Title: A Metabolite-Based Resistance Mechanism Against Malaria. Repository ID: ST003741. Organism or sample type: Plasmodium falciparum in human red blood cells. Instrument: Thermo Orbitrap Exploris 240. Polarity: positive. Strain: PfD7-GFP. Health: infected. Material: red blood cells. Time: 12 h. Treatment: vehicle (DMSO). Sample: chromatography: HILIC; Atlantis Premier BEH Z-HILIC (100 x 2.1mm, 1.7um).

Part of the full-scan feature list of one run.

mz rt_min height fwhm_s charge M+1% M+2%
182.1648 8.27 1.1e5 30 - - -
143.1540 8.27 8.5e4 30 - - -
256.1751 8.27 7.8e4 30 1 14 -
261.1441 8.27 7.5e4 14 - - -
88.0755 8.28 2.3e5 39 - - -
195.1225 8.28 2.1e5 30 - - -
112.8955 8.28 2.0e5 5 - - -
96.9216 8.28 1.4e5 4 - - -
310.1392 8.28 1.0e5 11 1 15 -
217.1043 8.28 8.2e4 7 - - -
375.3211 8.28 7.5e4 6 - - -
261.1305 8.28 7.1e4 5 - - -
114.8925 8.28 6.5e4 4 - - -
168.0653 8.28 6.1e4 6 - - -
116.1068 8.28 5.8e4 32 - - -
494.8107 8.30 1.4e5 5 - - -
733.9948 8.31 9.9e4 6 - - -
731.9979 8.31 8.1e4 6 - - -
735.9920 8.31 7.9e4 6 - - -
160.0965 8.31 6.1e4 19 - - -
336.0526 8.34 1.3e5 6 - - -
553.0577 8.34 1.0e5 6 - - -
289.0406 8.34 7.5e4 6 - - -
181.0373 8.34 7.2e4 6 - - -
285.0465 8.36 3.8e5 6 - - -
338.0497 8.36 2.7e5 6 - - -
287.0436 8.36 2.4e5 6 - - -
283.0495 8.36 2.3e5 6 - - -
340.0466 8.36 2.0e5 6 - - -
177.0432 8.36 2.0e5 6 - - -
179.0402 8.36 1.9e5 6 - - -
707.0744 8.36 1.9e5 6 1 7 -
552.0592 8.36 1.2e5 6 - - -
554.0561 8.36 1.1e5 5 1 54 37
342.0437 8.36 9.2e4 6 - - -
721.0536 8.36 9.2e4 6 - - -
551.0607 8.36 9.0e4 5 - - -
79.2300 8.36 7.2e4 5 - - -
79.0081 8.36 5.9e4 5 - - -
64.0156 8.39 5.7e5 3 - - -
80.9476 8.39 3.8e5 3 - - -
82.9446 8.41 5.2e5 3 - - -
718.0207 8.41 2.6e5 3 - - -
716.0238 8.41 2.3e5 4 - - -
720.0178 8.41 2.1e5 3 - - -
290.0019 8.41 1.4e5 3 - - -
722.0150 8.41 1.3e5 3 - - -
714.0268 8.41 1.2e5 3 - - -
291.9989 8.41 8.8e4 3 - - -
343.0049 8.41 7.7e4 3 - - -
96.9215 8.41 7.4e4 6 - - -
93.0187 8.41 7.0e4 3 - - -
181.9985 8.41 6.9e4 3 - - -
345.0020 8.41 6.9e4 3 - - -
288.0048 8.41 6.3e4 3 - - -
256.8203 8.44 4.7e5 4 - - -
138.9061 8.44 4.5e5 3 - - -
254.8232 8.44 3.6e5 4 - - -
372.7373 8.44 3.4e5 4 - - -
200.8588 8.44 3.2e5 5 - - -
434.6899 8.44 3.0e5 3 - - -
374.7343 8.44 2.9e5 4 - - -
140.9031 8.44 2.7e5 3 - - -
318.7729 8.44 2.5e5 4 - - -
258.8173 8.44 2.2e5 4 - - -
370.7403 8.44 1.8e5 4 - - -
376.7314 8.44 1.1e5 4 - - -
743.7597 8.44 7.1e4 5 - - -
382.7660 8.45 4.1e5 4 - - -
326.8046 8.45 4.0e5 4 - - -
440.7246 8.45 3.7e5 4 - - -
450.7534 8.45 3.6e5 3 - - -
490.6514 8.45 3.2e5 3 - - -
488.6544 8.45 3.0e5 3 - - -
384.7632 8.45 2.8e5 4 - - -
380.7690 8.45 2.6e5 4 - - -
428.6988 8.45 2.6e5 3 - - -
452.7504 8.45 2.6e5 3 - - -
210.8876 8.45 2.4e5 5 - - -
492.6483 8.45 2.0e5 3 - - -
578.6958 8.45 1.5e5 4 - - -
121.9741 8.45 1.3e5 7 - - -
486.6573 8.45 1.3e5 3 - - -
328.8017 8.45 9.8e4 5 - - -
273.1668 8.45 8.2e4 6 - - -
142.9003 8.45 7.2e4 4 - - -
390.7979 8.47 4.9e5 4 - - -
460.7821 8.47 4.8e5 4 - - -
247.1082 8.47 4.7e5 3 - - -
528.7693 8.47 4.7e5 4 - - -
458.7851 8.47 4.5e5 4 - - -
518.7405 8.47 3.5e5 4 - - -
526.7722 8.47 3.4e5 5 - - -
596.7565 8.47 3.4e5 5 - - -
336.8334 8.47 3.4e5 4 - - -
404.8206 8.47 3.2e5 5 - - -
394.7919 8.47 3.2e5 4 - - -
594.7595 8.47 3.0e5 4 - - -
586.7279 8.47 3.0e5 4 - - -
462.7790 8.47 2.8e5 4 - - -
472.8078 8.47 2.8e5 4 - - -
520.7376 8.47 2.7e5 4 - - -
266.8490 8.47 2.7e5 4 - - -
264.8519 8.47 2.6e5 4 - - -
346.8620 8.47 2.4e5 6 - - -
448.7563 8.47 2.1e5 4 - - -
150.9320 8.47 2.1e5 7 - - -
530.7664 8.47 2.0e5 5 - - -
516.7436 8.47 2.0e5 4 - - -
315.0955 8.47 2.0e5 3 - - -
598.7533 8.47 1.9e5 4 - - -
654.7152 8.47 1.8e5 3 - - -
576.6990 8.47 1.8e5 4 - - -
588.7247 8.47 1.7e5 4 - - -
278.8748 8.47 1.2e5 4 - - -
305.1565 8.47 9.8e4 17 - - -
65.0126 8.47 9.1e4 8 - - -
129.1384 8.47 8.9e4 6 - - -
734.7276 8.47 8.6e4 5 - - -
250.1772 8.47 6.8e4 5 - - -
443.3335 8.47 5.9e4 13 - - -
123.9712 8.47 5.9e4 6 - - -
604.7882 8.48 5.5e5 4 - - -
606.7852 8.48 4.7e5 5 - - -
672.7755 8.48 4.6e5 4 - - -
674.7723 8.48 3.9e5 5 - - -
104.0703 8.48 3.8e5 7 - - -
226.9430 8.48 3.1e5 6 - - -
742.7597 8.48 2.9e5 5 - - -
664.7439 8.48 2.6e5 4 - - -
740.7627 8.48 2.6e5 5 - - -
414.8494 8.48 2.4e5 5 - - -
662.7466 8.48 1.9e5 4 - - -
732.7309 8.48 1.9e5 4 - - -
810.7466 8.48 1.9e5 5 - - -
608.7821 8.48 1.8e5 4 - - -
540.7947 8.48 1.8e5 5 - - -
482.8362 8.48 1.6e5 5 - - -
744.7565 8.48 1.4e5 4 - - -
730.7339 8.48 1.2e5 4 - - -
550.8235 8.48 1.2e5 6 - - -
666.7413 8.48 1.2e5 4 - - -
676.7694 8.48 1.2e5 4 - - -
876.7371 8.48 1.1e5 4 - - -
800.7186 8.48 1.1e5 5 - - -
878.7340 8.48 1.1e5 4 - - -
618.8104 8.48 9.5e4 5 - - -
352.2452 8.48 8.8e4 4 - - -
87.0438 8.48 7.4e4 9 - - -
750.7915 8.50 5.2e5 6 1 10 50
818.7787 8.50 2.9e5 6 - - -
135.0026 8.50 1.9e5 8 - - -
886.7655 8.50 1.9e5 5 1 46 55
808.7499 8.50 1.5e5 6 - - -
789.7993 8.50 8.2e4 6 1 50 -
80.9452 8.50 6.7e4 4 - - -
220.9236 8.50 6.4e4 6 - - -
61.8735 8.50 6.3e4 5 - - -
105.0421 8.51 3.8e5 10 - - -
820.7759 8.51 2.1e5 6 - - -
132.0029 8.51 1.9e5 7 - - -
896.7946 8.51 1.8e5 8 - - -
270.9773 8.51 1.5e5 8 - - -
867.8151 8.51 1.2e5 6 1 45 -
62.9878 8.51 1.0e5 4 - - -
81.0309 8.51 9.9e4 7 - - -
853.7710 8.51 7.0e4 6 - - -
686.7988 8.51 6.5e4 6 - - -
898.7923 8.51 6.1e4 4 - - -
852.7718 8.51 5.7e4 5 - - -
828.8075 8.53 4.5e5 8 1 21 32
838.8362 8.53 3.8e5 7 - - -
862.8009 8.53 8.4e4 6 1 85 -
731.8411 8.53 7.1e4 6 1 58 -
82.0261 8.53 6.9e4 8 - - -
824.7915 8.53 6.8e4 6 - - -
736.8556 8.53 5.7e4 6 - - -
726.8268 8.53 5.7e4 7 - - -
799.8281 8.54 1.1e5 6 1 49 -
765.8346 8.54 9.5e4 6 1 46 -
331.2085 8.54 7.3e4 18 - - -
823.7936 8.54 6.9e4 6 - - -
430.8936 8.54 5.8e4 4 - - -
261.1304 8.56 3.3e5 18 - - -
794.8140 8.56 1.2e5 6 1 40 -
804.8429 8.56 9.9e4 6 - - -
833.8220 8.56 9.3e4 6 1 74 -
839.8397 8.58 5.9e4 8 - - -
320.1323 8.59 8.5e4 7 - - -
217.1042 8.62 3.3e5 14 1 9 -
115.1227 8.62 2.4e5 6 - - -
173.0781 8.62 1.8e5 20 - - -
215.1250 8.62 5.9e4 23 - - -
144.1017 8.64 2.6e5 7 1 6 -
250.0408 8.64 1.5e5 7 - - -
514.8741 8.65 7.0e4 12 - - -
436.8580 8.65 6.4e4 12 - - -
145.1696 8.65 5.8e4 62 - - -
299.1823 8.65 5.7e4 26 - - -
113.1071 8.67 3.5e5 19 - - -
446.8869 8.67 1.1e5 10 - - -
349.8914 8.67 6.2e4 23 - - -
504.8455 8.67 6.1e4 11 - - -
242.9250 8.68 2.6e5 19 1 4 7
378.8996 8.68 1.1e5 16 - - -
310.9123 8.68 7.7e4 16 - - -
306.8942 8.68 6.7e4 20 - - -
368.8707 8.68 6.5e4 12 - - -
194.1172 8.70 3.3e5 61 - - -
139.1227 8.70 2.4e5 63 - - -
97.0758 8.70 6.1e4 61 - - -
115.1227 8.72 3.3e5 14 1 8 -
305.1477 8.72 2.0e5 10 1 10 41
232.8962 8.72 1.2e5 16 - - -
90.0911 8.72 9.0e4 63 - - -
72.0806 8.73 2.6e5 25 - - -
79.0210 8.73 1.5e5 32 - - -
74.0986 8.73 5.6e4 6 - - -
261.1440 8.75 2.4e5 6 1 13 -
171.1489 8.75 2.0e5 42 - - -
117.1384 8.75 7.8e4 60 - - -
143.1540 8.78 9.3e4 63 - - -
187.1073 8.81 3.4e5 7 1 10 -
245.1063 8.82 2.4e5 10 1 9 -
88.0755 8.82 2.2e5 33 - - -
274.0852 8.82 1.3e5 10 1 16 -
230.0954 8.85 9.1e4 8 - - -
129.1020 8.87 1.0e5 41 - - -
267.0882 8.88 6.5e4 7 - - -
118.0860 8.90 3.8e5 8 - - -
176.0291 8.90 2.3e5 11 1 6 -
278.1229 8.90 1.0e5 14 1 15 -
130.1588 8.91 2.3e5 10 - - -
86.0598 8.91 8.0e4 14 - - -
146.1649 8.93 4.2e5 11 - - -
114.0659 8.93 2.1e5 29 - - -
247.1285 8.95 7.7e4 6 - - -
116.0704 8.96 2.4e5 9 - - -
72.0806 8.98 2.3e5 10 - - -
406.1312 8.98 1.9e5 8 1 22 -
422.1052 8.98 1.1e5 6 1 13 -
384.1494 8.98 7.9e4 10 1 16 -
75.0999 8.99 3.8e5 6 - - -
64.0156 8.99 3.3e5 4 - - -
247.1397 8.99 2.3e5 11 1 11 -
312.0150 8.99 8.3e4 14 - - -
60.0442 8.99 7.8e4 41 - - -
438.1787 9.02 3.0e5 8 1 15 -
569.2480 9.02 1.0e5 6 - - -
547.2661 9.02 9.9e4 8 1 25 -
264.1429 9.02 7.9e4 7 - - -
307.1096 9.04 4.2e5 9 1 8 -
136.0478 9.04 4.1e5 11 1 7 -
133.0735 9.04 3.6e5 9 1 6 -
616.1753 9.04 2.3e5 62 - - -
192.0142 9.04 2.2e5 12 - - -
329.0914 9.04 1.8e5 10 1 11 -
244.0277 9.04 1.1e5 14 - - -
378.1774 9.04 8.5e4 12 - - -
460.1606 9.04 7.6e4 8 - - -
432.1707 9.04 5.9e4 7 - - -
184.9852 9.05 3.2e5 30 - - -
509.2466 9.05 1.7e5 10 1 20 -
152.0218 9.05 1.3e5 13 - - -
323.0835 9.05 8.0e4 9 - - -
249.1553 9.05 6.8e4 11 - - -
277.1043 9.05 6.0e4 41 - - -
120.0652 9.07 1.2e5 3 - - -
134.0185 9.07 1.0e5 11 - - -
162.1122 9.07 8.6e4 29 - - -
356.1957 9.07 8.1e4 6 - - -
400.1593 9.07 6.9e4 11 - - -
94.0618 9.08 1.2e5 11 - - -
132.0655 9.08 9.9e4 6 - - -
64.0156 9.10 3.4e5 37 - - -
114.0659 9.10 3.4e5 10 - - -
225.1264 9.10 6.9e4 56 - - -
144.1380 9.10 5.6e4 61 - - -
247.1083 9.11 2.8e5 18 1 9 -
116.0703 9.11 2.5e5 53 - - -
368.2191 9.11 8.7e4 10 1 18 -
146.1649 9.13 3.8e5 17 - - -
263.0822 9.13 3.7e5 17 1 8 -
317.1450 9.13 5.6e4 7 - - -
184.1805 9.14 1.7e5 40 - - -
122.0809 9.16 7.3e4 12 - - -
169.9855 9.19 8.2e4 9 - - -
232.0165 9.19 6.0e4 13 - - -
164.0291 9.21 4.3e5 11 1 5 -
74.0600 9.21 1.9e5 15 - - -
126.0217 9.21 1.2e5 8 - - -
300.0037 9.21 6.7e4 13 - - -
180.0030 9.22 2.0e5 11 - - -
124.0787 9.22 1.8e5 9 - - -
305.0691 9.22 1.2e5 7 - - -
102.0547 9.22 1.0e5 11 - - -
217.1291 9.22 8.8e4 11 - - -
129.0656 9.24 2.7e5 10 1 7 -
72.0806 9.24 2.4e5 26 - - -
116.1067 9.24 7.2e4 62 - - -
102.1275 9.25 1.9e5 68 - - -
217.1179 9.27 3.0e5 14 1 12 -
195.1224 9.27 2.2e5 63 1 10 -
494.8107 9.28 7.0e4 13 - - -
263.0869 9.28 6.9e4 6 - - -
162.9067 9.28 6.7e4 25 - - -
182.1648 9.30 1.4e5 59 - - -
184.1805 9.31 1.7e5 22 - - -
240.1802 9.33 9.0e4 50 - - -
156.1492 9.33 6.7e4 59 - - -
115.1227 9.36 3.3e5 34 - - -
130.1588 9.36 2.6e5 33 - - -
256.1751 9.36 8.3e4 58 - - -
210.1961 9.36 6.2e4 60 - - -
385.1282 9.42 1.1e5 10 1 17 -
242.9250 9.44 8.6e4 17 - - -
232.8962 9.44 5.7e4 15 - - -
226.9511 9.45 1.5e5 16 - - -
157.1332 9.48 7.0e4 59 - - -
113.1071 9.50 3.8e5 31 - - -
305.1476 9.50 5.8e4 8 - - -
114.0911 9.51 1.1e5 62 - - -
284.2063 9.51 7.7e4 53 - - -
241.1013 9.53 4.2e5 3 - - -
184.9852 9.53 3.8e5 26 - - -
247.1082 9.53 1.6e5 5 - - -
327.1293 9.54 1.4e5 11 - - -
100.1118 9.54 1.3e5 65 - - -
368.2191 9.54 9.2e4 4 1 18 -
299.0432 9.56 5.1e5 5 1 10 -
543.1493 9.56 1.6e5 4 - - -
317.0070 9.56 1.3e5 4 - - -
351.0566 9.56 1.2e5 4 - - -
315.0173 9.56 6.7e4 3 - - -
537.1415 9.57 2.8e5 4 - - -
88.0754 9.57 2.4e5 36 - - -
555.1048 9.57 1.5e5 4 - - -
781.2474 9.57 1.1e5 4 - - -
523.1631 9.57 5.7e4 4 - - -
748.2744 9.59 3.3e5 4 2 73 -
172.0667 9.59 2.9e5 10 - - -
629.2252 9.59 2.1e5 4 - - -
268.1036 9.59 1.8e5 114 - - -
618.2345 9.61 5.2e5 4 2 84 -
410.1648 9.61 2.8e5 9 - - -
756.2590 9.61 2.4e5 16 - - -
302.1139 9.61 2.2e5 17 - - -
295.0248 9.61 1.8e5 18 - - -
298.1619 9.61 7.7e4 4 - - -
285.1614 9.61 7.3e4 4 - - -
81.9209 9.62 3.6e5 7 - - -
865.3197 9.62 3.4e5 5 2 57 -
239.0794 9.62 2.9e5 11 - - -
521.2408 9.62 2.0e5 7 - - -
538.1175 9.62 1.2e5 3 - - -
759.3389 9.64 1.3e5 4 - - -
83.6958 9.64 6.3e4 5 - - -
760.3596 9.65 2.9e5 15 - - -
532.1105 9.65 2.3e5 12 - - -
60.0272 9.65 8.6e4 7 - - -
172.1329 9.65 8.1e4 66 - - -
845.8425 9.67 5.1e5 10 2 88 -
312.1945 9.67 4.0e5 8 - - -
265.1016 9.67 3.4e5 15 - - -
726.2900 9.67 2.1e5 11 - - -
137.0455 9.67 1.8e5 12 - - -
99.0909 9.68 4.0e5 10 - - -
242.0981 9.68 3.3e5 9 - - -
481.1949 9.68 3.0e5 10 - - -
528.1196 9.68 2.0e5 5 - - -
243.1003 9.68 1.8e5 6 - - -
81.9765 9.68 1.1e5 10 - - -
853.8296 9.70 5.0e5 10 - - -
734.7784 9.70 4.7e5 7 2 64 -
119.3018 9.70 3.0e5 10 - - -
152.0365 9.70 2.7e5 10 - - -
99.0897 9.70 2.5e5 10 - - -
502.2036 9.70 1.5e5 12 - - -
845.3412 9.71 5.6e5 12 1 80 29
537.1148 9.71 2.3e5 15 1 51 -
79.0210 9.71 2.3e5 174 - - -
775.2140 9.71 2.2e5 13 - - -
70.0644 9.71 1.1e5 13 - - -
79.5899 9.73 1.6e5 8 - - -
237.0901 9.73 1.6e5 12 - - -
732.3280 9.73 1.2e5 9 - - -
239.6741 9.73 1.2e5 7 - - -
221.0948 9.75 1.9e5 12 - - -
119.3005 9.75 1.7e5 14 - - -
755.2540 9.76 5.4e5 13 - - -
239.1627 9.76 1.9e5 4 - - -
239.0496 9.76 1.5e5 6 - - -
734.2769 9.78 5.3e5 13 - - -
740.2821 9.78 4.5e5 15 - - -
503.1999 9.78 3.3e5 14 - - -
864.3194 9.78 3.1e5 15 2 111 -
521.2406 9.78 2.4e5 5 - - -
854.8280 9.78 2.0e5 12 - - -
292.0170 9.78 1.8e5 7 - - -
541.1142 9.78 1.5e5 14 - - -
